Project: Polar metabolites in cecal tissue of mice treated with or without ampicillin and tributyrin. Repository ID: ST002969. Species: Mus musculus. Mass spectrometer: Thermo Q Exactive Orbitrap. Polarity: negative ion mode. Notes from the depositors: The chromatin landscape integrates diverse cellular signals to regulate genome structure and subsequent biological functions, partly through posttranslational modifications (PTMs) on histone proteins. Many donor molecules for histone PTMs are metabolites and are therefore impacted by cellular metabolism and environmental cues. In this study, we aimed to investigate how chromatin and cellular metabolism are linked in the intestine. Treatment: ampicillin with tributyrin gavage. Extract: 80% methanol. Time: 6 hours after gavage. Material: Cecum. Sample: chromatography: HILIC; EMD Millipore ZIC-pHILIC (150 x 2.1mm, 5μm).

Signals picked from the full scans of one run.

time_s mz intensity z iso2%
247 91.022 6.7e4 - -
247 494.258 6.7e4 - -
249 60.978 1.2e5 - -
249 93.010 8.1e4 - -
249 188.002 7.2e4 - -
251 871.534 1.5e5 1 -
251 637.396 1.1e5 1 -
252 270.117 1.8e5 - -
252 175.098 7.0e4 - -
254 72.988 1.8e5 - -
254 61.008 1.1e5 - -
254 731.020 6.7e4 - -
254 873.547 6.2e4 - -
256 143.035 1.3e5 - -
256 729.023 5.2e4 - -
258 114.936 4.1e5 - -
258 187.025 1.8e5 - -
258 60.978 1.3e5 - -
258 111.009 1.2e5 - -
260 116.935 1.7e5 - -
260 149.995 9.0e4 - -
260 93.009 6.4e4 - -
260 196.011 5.6e4 - -
260 584.054 1.8e5 1 102
261 188.986 2.5e5 - -
261 213.964 6.5e4 - -
262 847.535 1.7e5 - -
262 588.047 7.0e4 - -
263 118.041 2.3e5 - -
263 61.008 1.3e5 - -
263 60.978 8.3e4 - -
263 213.089 5.7e4 - -
264 864.569 2.5e5 - -
264 575.359 1.2e5 - -
264 487.328 7.7e4 - -
265 239.997 2.4e5 1 -
265 248.093 6.6e4 - -
265 832.509 2.4e5 - -
265 849.548 8.6e4 - -
265 842.593 8.6e4 - -
267 120.901 3.2e5 - -
267 160.897 2.1e5 - -
267 185.028 2.1e5 - -
267 162.894 1.9e5 - -
267 259.969 8.3e4 - -
267 164.891 8.1e4 - -
267 807.503 4.5e5 1 -
267 839.564 4.3e5 1 10
267 806.498 1.1e5 - -
267 848.540 9.4e4 - -
267 865.573 9.0e4 - -
269 380.129 2.1e5 - -
269 215.093 1.1e5 - -
269 639.412 7.7e4 - -
269 805.488 7.7e4 - -
269 821.521 7.5e4 - -
271 72.988 1.9e5 - -
271 831.504 3.5e5 - -
272 349.060 3.3e5 1 -
272 114.936 2.1e5 - -
272 60.977 1.3e5 - -
272 293.176 1.0e5 - -
272 381.132 5.5e4 - -
273 687.332 6.5e4 1 -
274 180.034 4.0e5 1 -
274 87.045 1.9e5 - -
274 175.062 1.4e5 - -
274 61.008 1.2e5 - -
274 127.113 6.7e4 - -
275 592.866 9.8e4 - -
275 576.048 6.6e4 - -
276 66.010 4.8e5 - -
276 120.057 4.7e5 - -
276 131.036 3.7e5 - -
276 130.041 3.6e5 - -
276 118.041 3.3e5 - -
276 147.068 2.7e5 - -
276 69.009 2.7e5 - -
276 136.052 2.6e5 - -
276 134.036 2.6e5 - -
276 96.057 2.4e5 - -
276 186.078 2.4e5 - -
276 157.052 2.3e5 - -
276 163.063 2.3e5 - -
276 159.068 2.2e5 - -
276 171.068 2.2e5 - -
276 95.025 2.1e5 - -
276 81.046 2.1e5 - -
276 145.087 2.1e5 - -
276 122.036 2.1e5 - -
276 138.067 2.0e5 - -
276 108.020 1.7e5 - -
276 105.046 1.7e5 - -
276 90.010 1.7e5 - -
276 134.072 1.6e5 - -
276 172.063 1.5e5 - -
276 149.047 1.4e5 - -
276 104.026 1.3e5 - -
276 198.079 1.3e5 - -
276 67.030 1.2e5 - -
276 116.025 1.2e5 - -
276 93.009 1.2e5 - -
276 162.079 1.1e5 - -
276 94.041 1.1e5 - -
276 135.068 1.1e5 - -
276 144.057 1.0e5 - -
276 146.072 9.8e4 - -
276 97.041 9.6e4 - -
276 162.067 9.1e4 - -
276 177.078 9.0e4 - -
276 80.025 9.0e4 - -
276 123.068 8.8e4 - -
276 160.063 8.5e4 - -
276 174.078 8.0e4 - -
276 117.021 8.0e4 - -
276 146.036 7.9e4 - -
276 84.020 7.9e4 - -
276 213.089 7.8e4 - -
276 200.094 7.8e4 - -
276 158.047 7.6e4 - -
276 225.089 7.5e4 - -
276 135.031 7.4e4 - -
276 184.063 7.1e4 - -
276 190.073 6.8e4 - -
276 148.063 6.7e4 - -
276 119.036 6.6e4 - -
276 119.062 6.4e4 - -
276 89.015 6.2e4 - -
276 158.072 6.1e4 - -
276 189.078 5.8e4 - -
276 212.094 5.7e4 - -
276 202.073 5.3e4 - -
276 109.052 5.3e4 - -
276 210.078 5.3e4 - -
276 79.030 5.1e4 - -
276 119.025 5.1e4 - -
276 813.548 3.3e5 1 21
276 784.514 2.4e5 1 -
276 744.519 6.7e4 1 -
276 782.499 6.4e4 - -
276 759.503 5.9e4 - -
278 135.971 1.2e5 - -
278 97.005 8.0e4 - -
278 158.064 5.5e4 - -
278 209.990 5.1e4 - -
278 855.594 1.4e5 - -
278 848.601 1.4e5 1 10
278 580.364 5.0e4 1 -
280 870.589 1.9e5 1 -
280 592.364 1.8e5 - -
280 774.531 1.7e5 - -
280 510.290 1.0e5 - -
280 593.874 9.9e4 1 -
280 443.211 8.7e4 - -
280 603.027 5.4e4 - -
280 605.024 5.4e4 - -
282 200.129 1.0e5 - -
282 193.018 6.3e4 - -
282 150.031 5.4e4 - -
282 519.144 4.3e5 1 -
282 816.576 9.9e4 - -
282 765.572 8.4e4 - -
282 455.211 7.0e4 - -
282 793.544 6.4e4 - -
283 135.971 5.0e5 - -
283 258.117 2.0e5 - -
283 280.122 1.9e5 1 -
283 135.945 1.8e5 - -
283 275.023 1.3e5 - -
283 61.009 1.3e5 - -
284 515.123 4.7e5 1 -
284 715.231 4.3e5 1 -
284 451.090 1.6e5 - -
284 594.376 1.2e5 - -
284 775.542 7.9e4 - -
284 444.333 5.1e4 - -
285 199.007 4.4e5 - -
285 139.007 1.8e5 - -
285 261.007 1.4e5 - -
285 362.071 1.2e5 - -
285 392.081 1.0e5 - -
285 232.065 7.9e4 - -
285 137.941 6.4e4 - -
285 101.036 5.2e4 - -
286 496.274 4.9e5 1 -
286 604.326 3.5e5 1 -
286 463.283 3.0e5 - -
286 570.342 2.5e5 - -
286 482.120 2.4e5 - -
286 438.271 2.3e5 - -
286 522.356 2.3e5 1 -
286 612.332 1.5e5 1 -
286 590.347 1.3e5 - -
286 518.362 1.1e5 - -
286 546.393 9.6e4 - -
286 603.354 9.5e4 - -
286 628.325 8.9e4 1 -
286 725.388 8.4e4 - -
286 619.349 6.4e4 - -
286 520.340 5.6e4 - -
286 820.511 5.6e4 - -
286 459.251 5.4e4 - -
287 154.087 3.7e5 - -
287 286.622 2.3e5 2 -
287 72.988 1.7e5 - -
287 239.140 1.1e5 - -
287 218.086 1.1e5 - -
287 175.098 1.1e5 - -
287 127.001 1.1e5 - -
287 429.195 8.5e4 - -
287 97.030 8.1e4 - -
287 327.181 8.1e4 - -
287 203.093 7.9e4 - -
287 329.190 7.4e4 - -
287 293.630 6.9e4 - -
287 237.113 6.5e4 - -
287 211.055 6.3e4 - -
287 218.049 5.6e4 - -
287 554.346 4.7e5 1 -
287 508.341 3.8e5 1 -
287 593.406 2.6e5 1 -
287 505.129 2.4e5 - -
287 524.335 2.0e5 - -
287 607.421 1.5e5 1 -
287 468.250 1.4e5 - -
287 611.380 1.1e5 - -
287 492.310 1.1e5 - -
287 551.305 1.1e5 - -
287 457.236 9.5e4 - -
287 461.267 9.2e4 - -
287 562.315 8.9e4 - -
287 605.098 8.6e4 - -
287 625.359 7.4e4 - -
287 605.406 7.2e4 - -
287 602.310 7.0e4 - -
287 460.259 6.8e4 - -
287 635.416 6.6e4 - -
287 822.528 6.3e4 - -
287 518.324 5.1e4 - -
289 171.012 4.8e5 - -
289 302.599 4.2e5 2 -
289 145.087 2.9e5 - -
289 157.087 2.8e5 - -
289 201.077 2.0e5 - -
289 329.233 2.0e5 - -
289 234.081 1.7e5 - -
289 409.236 1.6e5 1 -
289 230.997 1.3e5 - -
289 243.045 1.3e5 - -
289 186.114 1.2e5 - -
289 96.009 1.2e5 - -
289 217.072 1.1e5 - -
289 347.044 1.1e5 - -
289 173.046 1.1e5 - -
289 204.981 1.0e5 - -
289 185.082 1.0e5 - -
289 308.635 9.8e4 - -
289 331.249 9.8e4 - -
289 163.040 9.6e4 - -
289 278.606 9.3e4 - -
289 361.202 8.7e4 - -
289 193.050 8.1e4 - -
289 216.088 7.9e4 - -
289 199.061 7.1e4 - -
289 72.993 6.9e4 - -
289 187.098 6.8e4 - -
289 280.611 6.7e4 2 -
289 152.072 6.4e4 - -
289 215.093 5.9e4 - -
289 213.077 5.7e4 - -
289 162.023 5.6e4 - -
289 80.965 5.5e4 - -
289 259.119 5.4e4 - -
289 425.102 5.3e4 - -
289 461.250 4.2e5 2 -
289 526.315 4.0e5 1 -
289 512.298 3.3e5 - -
289 462.257 3.1e5 2 -
289 506.325 3.0e5 1 -
289 451.166 2.7e5 - -
289 871.467 2.4e5 - -
289 609.365 2.3e5 1 -
289 463.265 2.2e5 - -
289 591.354 2.1e5 - -
289 593.371 2.1e5 - -
289 552.309 1.8e5 - -
289 443.175 1.7e5 - -
289 448.174 1.6e5 - -
289 439.161 1.4e5 - -
289 490.330 1.2e5 - -
289 606.205 1.1e5 - -
289 445.296 1.1e5 - -
289 655.406 1.1e5 - -
289 544.259 1.0e5 - -
289 623.344 1.0e5 - -
289 473.327 1.0e5 - -
289 697.357 9.8e4 1 -
289 678.399 9.4e4 - -
289 552.367 9.2e4 - -
289 552.331 9.0e4 1 -
289 534.357 8.0e4 - -
289 635.344 7.5e4 - -
289 612.386 7.4e4 - -
289 488.314 6.9e4 - -
289 621.401 5.9e4 - -
289 445.245 5.4e4 - -
289 535.311 5.2e4 - -
291 375.184 4.1e5 1 -
291 83.014 4.0e5 - -
291 173.009 4.0e5 - -
291 205.035 3.9e5 - -
291 216.070 3.8e5 - -
291 436.283 3.8e5 1 -
291 203.002 3.6e5 - -
291 161.082 3.3e5 - -
291 255.088 3.2e5 2 -
291 149.061 3.1e5 - -
291 187.061 3.0e5 - -
291 311.223 2.7e5 - -
291 57.034 2.5e5 - -
291 172.098 2.1e5 - -
291 241.072 2.0e5 2 -
291 164.035 2.0e5 - -
291 151.040 1.8e5 - -
291 189.113 1.4e5 - -
291 249.078 1.4e5 - -
291 110.025 1.4e5 - -
291 255.133 1.3e5 - -
291 171.103 1.2e5 - -
291 143.071 1.2e5 - -
291 353.233 1.1e5 - -
291 149.024 1.1e5 - -
291 215.046 1.0e5 - -
291 113.061 1.0e5 - -
291 177.040 1.0e5 - -
291 243.124 9.2e4 - -
291 203.129 9.0e4 - -
291 73.029 8.8e4 - -
291 173.118 8.5e4 - -
291 327.218 8.2e4 - -
291 171.056 8.0e4 - -
291 159.030 7.9e4 - -
291 379.013 7.9e4 - -
291 229.156 7.3e4 - -
291 192.981 6.8e4 - -
291 127.077 6.6e4 - -
291 214.094 6.5e4 - -
291 285.614 6.4e4 - -
291 208.986 6.3e4 - -
291 245.103 6.0e4 - -
291 140.072 5.9e4 - -
291 127.040 5.6e4 - -
291 345.228 5.4e4 - -
291 141.056 5.2e4 - -
291 155.108 5.1e4 - -
291 125.061 5.1e4 - -
291 522.119 4.6e5 - -
291 497.167 4.5e5 1 -
291 469.267 4.5e5 1 -
291 607.349 4.3e5 1 -
291 528.264 4.1e5 1 -
291 517.281 4.1e5 1 -
291 492.346 4.1e5 1 -
291 460.283 3.8e5 1 -
291 466.294 3.8e5 1 -
291 526.351 3.4e5 1 -
291 645.496 3.2e5 1 -
291 450.299 3.2e5 1 -
291 504.310 3.0e5 1 -
291 474.263 2.9e5 1 -
291 595.386 2.6e5 1 -
291 633.401 2.1e5 1 -
291 456.261 2.0e5 1 -
291 827.404 1.9e5 - -
291 635.381 1.6e5 - -
291 849.389 1.5e5 - -
291 447.312 1.5e5 - -
291 623.379 1.4e5 - -
291 491.229 1.3e5 - -
291 491.156 1.3e5 - -
291 751.434 1.3e5 - -
291 542.311 1.2e5 1 -
291 488.247 1.1e5 - -
291 572.326 1.1e5 - -
291 456.243 1.1e5 - -
291 503.338 1.0e5 - -
291 444.242 9.1e4 - -
291 451.219 8.9e4 - -
291 539.359 8.7e4 - -
291 692.451 8.5e4 - -
291 513.344 7.7e4 - -
291 581.224 7.7e4 - -
291 618.277 7.5e4 - -
291 548.264 7.3e4 - -
291 794.499 7.3e4 - -
291 829.419 7.2e4 - -
291 461.146 7.2e4 - -
291 567.208 7.2e4 - -
291 506.258 7.1e4 - -
291 503.322 6.7e4 - -
